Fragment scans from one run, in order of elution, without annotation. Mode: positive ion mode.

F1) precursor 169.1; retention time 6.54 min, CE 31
idx;m/z;int
1;107.1;87
2;123.1;156
3;137.0;364
4;140.3;45
5;141.1;251
6;150.3;180
7;151.1;1000

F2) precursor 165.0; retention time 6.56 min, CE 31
idx;m/z;int
1;118.0;56
2;132.0;224
3;133.0;1000
4;134.0;134

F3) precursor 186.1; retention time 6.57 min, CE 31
idx;m/z;int
1;77.1;53
2;95.1;106
3;104.2;67
4;110.1;753
5;111.1;91
6;120.0;94
7;123.1;156
8;125.2;66
9;126.2;100
10;138.2;52
11;139.1;204
12;140.1;139
13;141.2;84
14;142.1;44
15;143.1;199
16;144.1;40
17;145.1;43
18;149.1;94
19;151.1;91
20;153.0;103
21;154.0;132
22;155.1;72
23;156.5;52
24;157.1;172
25;158.2;76
26;167.1;1000
27;168.2;413
28;169.1;836
29;170.0;760

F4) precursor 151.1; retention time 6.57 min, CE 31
idx;m/z;int
1;93.1;95
2;107.1;1000
3;109.1;203
4;122.1;94
5;123.1;338
6;132.0;247
7;133.0;595

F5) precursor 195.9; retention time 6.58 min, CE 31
idx;m/z;int
1;164.0;1000

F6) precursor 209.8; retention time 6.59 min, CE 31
idx;m/z;int
1;163.1;59
2;164.0;59
3;177.9;1000

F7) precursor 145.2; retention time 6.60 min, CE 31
idx;m/z;int
1;85.1;126
2;99.1;269
3;127.0;1000

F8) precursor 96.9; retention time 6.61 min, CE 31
idx;m/z;int
1;55.0;101
2;69.1;176
3;79.1;1000

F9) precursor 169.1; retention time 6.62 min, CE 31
idx;m/z;int
1;107.1;84
2;123.2;163
3;137.0;266
4;141.2;258
5;150.2;148
6;151.1;1000

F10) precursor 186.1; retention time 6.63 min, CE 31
idx;m/z;int
1;77.1;59
2;95.1;71
3;104.1;89
4;110.1;657
5;111.1;104
6;120.1;124
7;123.2;210
8;125.1;42
9;126.1;58
10;138.2;51
11;139.1;165
12;140.2;106
13;141.1;72
14;143.0;198
15;149.1;91
16;150.5;52
17;151.1;109
18;153.0;71
19;154.0;78
20;157.1;189
21;158.2;105
22;167.0;1000
23;168.3;606
24;169.1;939
25;170.0;753

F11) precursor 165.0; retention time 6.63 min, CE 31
idx;m/z;int
1;118.1;85
2;132.0;370
3;133.0;1000
4;134.0;212

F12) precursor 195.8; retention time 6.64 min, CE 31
idx;m/z;int
1;164.1;1000

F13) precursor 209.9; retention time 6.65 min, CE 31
idx;m/z;int
1;163.1;42
2;164.1;58
3;177.9;1000

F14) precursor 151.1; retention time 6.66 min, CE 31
idx;m/z;int
1;93.1;83
2;107.1;1000
3;109.1;212
4;122.1;68
5;123.1;353
6;131.3;42
7;132.0;238
8;133.0;814

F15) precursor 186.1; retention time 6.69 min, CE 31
idx;m/z;int
1;77.2;65
2;95.1;69
3;104.1;78
4;110.1;537
5;111.2;84
6;120.1;101
7;123.2;181
8;126.2;69
9;139.2;147
10;140.1;97
11;141.1;60
12;142.1;47
13;143.1;192
14;149.1;71
15;151.1;112
16;153.0;101
17;154.1;68
18;157.1;199
19;158.1;68
20;167.1;921
21;168.3;542
22;169.1;1000
23;170.0;758

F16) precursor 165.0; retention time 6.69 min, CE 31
idx;m/z;int
1;118.0;102
2;132.0;434
3;133.0;1000
4;134.0;245
5;147.0;52

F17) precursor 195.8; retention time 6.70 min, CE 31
idx;m/z;int
1;164.0;1000

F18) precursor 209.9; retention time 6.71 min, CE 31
idx;m/z;int
1;163.1;51
2;164.0;59
3;167.1;40
4;177.9;1000

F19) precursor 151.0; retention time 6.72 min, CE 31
idx;m/z;int
1;93.2;98
2;107.1;1000
3;109.1;233
4;122.1;85
5;123.1;326
6;131.9;689
7;133.0;827

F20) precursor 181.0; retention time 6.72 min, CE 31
idx;m/z;int
1;133.2;590
2;134.2;1000
3;135.1;294
4;149.0;996
5;152.1;101
6;153.1;42
7;162.1;107
8;163.1;222

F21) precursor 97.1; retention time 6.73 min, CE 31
idx;m/z;int
1;55.1;51
2;69.1;154
3;79.0;1000

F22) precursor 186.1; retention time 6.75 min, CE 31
idx;m/z;int
1;77.1;55
2;95.1;76
3;104.0;80
4;110.1;457
5;111.2;54
6;120.1;123
7;123.1;234
8;125.1;47
9;126.2;49
10;139.1;124
11;140.1;88
12;141.1;63
13;142.2;50
14;143.0;164
15;149.1;60
16;151.2;121
17;153.0;50
18;154.0;59
19;157.0;157
20;158.2;61
21;167.1;709
22;168.3;397
23;169.1;1000
24;170.0;798

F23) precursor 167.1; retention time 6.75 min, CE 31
idx;m/z;int
1;105.2;57
2;107.1;52
3;120.1;662
4;121.2;406
5;123.1;116
6;125.1;70
7;134.2;73
8;135.0;1000
9;136.1;50
10;138.1;106
11;139.1;198
12;148.2;106
13;149.0;572
14;150.1;86

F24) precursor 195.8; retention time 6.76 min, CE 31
idx;m/z;int
1;163.9;1000

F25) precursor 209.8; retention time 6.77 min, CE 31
idx;m/z;int
1;163.1;59
2;164.0;60
3;177.9;1000

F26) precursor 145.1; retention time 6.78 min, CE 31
idx;m/z;int
1;85.1;139
2;99.1;270
3;102.0;48
4;127.0;1000

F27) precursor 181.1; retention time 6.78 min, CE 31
idx;m/z;int
1;133.1;569
2;134.2;1000
3;135.1;304
4;149.0;859
5;152.1;106
6;162.0;90
7;163.1;229

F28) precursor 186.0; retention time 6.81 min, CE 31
idx;m/z;int
1;77.1;67
2;95.1;81
3;104.0;99
4;110.1;498
5;111.2;72
6;120.0;142
7;123.2;250
8;125.1;40
9;129.2;41
10;138.0;43
11;139.1;195
12;140.1;82
13;141.0;53
14;142.2;58
15;143.1;167
16;149.1;86
17;151.1;146
18;153.0;88
19;157.1;151
20;158.1;69
21;167.1;845
22;168.2;401
23;169.1;935
24;170.0;1000

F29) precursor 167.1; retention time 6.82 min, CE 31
idx;m/z;int
1;105.0;60
2;107.2;131
3;120.1;1000
4;121.1;568
5;122.2;49
6;123.1;212
7;124.2;71
8;125.2;91
9;131.1;48
10;134.1;65
11;135.0;769
12;136.1;47
13;138.1;148
14;139.1;283
15;148.1;114
16;149.0;800
17;150.1;154

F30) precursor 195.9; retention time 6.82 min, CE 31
idx;m/z;int
1;163.9;1000
2;178.0;50

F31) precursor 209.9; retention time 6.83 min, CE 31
idx;m/z;int
1;139.1;43
2;163.0;70
3;164.0;65
4;167.1;51
5;177.9;1000

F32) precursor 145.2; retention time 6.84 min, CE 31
idx;m/z;int
1;85.1;148
2;99.1;268
3;102.0;50
4;127.0;1000

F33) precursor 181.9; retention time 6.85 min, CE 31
idx;m/z;int
1;133.1;459
2;134.1;1000
3;135.1;433
4;136.1;60
5;149.0;200
6;154.1;61
7;163.2;126
8;164.1;156

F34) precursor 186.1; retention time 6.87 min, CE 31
idx;m/z;int
1;77.2;64
2;95.0;87
3;104.1;77
4;110.2;439
5;111.2;41
6;120.1;111
7;123.1;238
8;126.2;52
9;138.2;53
10;139.1;158
11;140.1;80
12;143.0;188
13;149.2;58
14;151.1;147
15;153.0;68
16;157.1;152
17;158.2;63
18;167.1;729
19;168.3;458
20;169.0;1000
21;170.0;973

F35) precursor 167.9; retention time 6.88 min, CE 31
idx;m/z;int
1;107.2;53
2;121.1;237
3;122.1;72
4;123.1;85
5;125.2;60
6;135.0;153
7;139.1;157
8;140.2;134
9;149.1;353
10;150.0;1000
11;151.0;119

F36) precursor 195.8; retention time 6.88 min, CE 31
idx;m/z;int
1;151.1;57
2;163.2;159
3;164.0;1000
4;177.1;86
5;178.0;121

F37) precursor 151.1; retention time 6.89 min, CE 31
idx;m/z;int
1;93.1;74
2;107.1;1000
3;109.1;207
4;122.1;46
5;123.2;290
6;131.9;575
7;133.0;601

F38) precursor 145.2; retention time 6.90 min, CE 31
idx;m/z;int
1;85.2;153
2;99.1;268
3;102.0;69
4;127.0;1000

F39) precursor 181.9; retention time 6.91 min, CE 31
idx;m/z;int
1;133.1;458
2;134.1;1000
3;135.1;444
4;136.2;61
5;149.0;124
6;154.1;59
7;163.2;144
8;164.0;174

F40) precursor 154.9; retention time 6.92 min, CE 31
idx;m/z;int
1;81.1;42
2;93.2;193
3;95.2;166
4;97.2;71
5;99.1;40
6;108.1;67
7;109.1;407
8;110.1;106
9;111.2;69
10;113.2;75
11;122.1;226
12;123.1;319
13;126.1;86
14;127.0;113
15;136.0;561
16;137.0;1000
17;138.1;56

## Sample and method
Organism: Rattus norvegicus
MS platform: Thermo Q Exactive Orbitrap
Material: brain tissue
Method: positive mode, reversed phase C18-PFP
This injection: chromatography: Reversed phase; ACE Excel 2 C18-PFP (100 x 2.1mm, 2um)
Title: Cocaine administration and withdrawal
Repository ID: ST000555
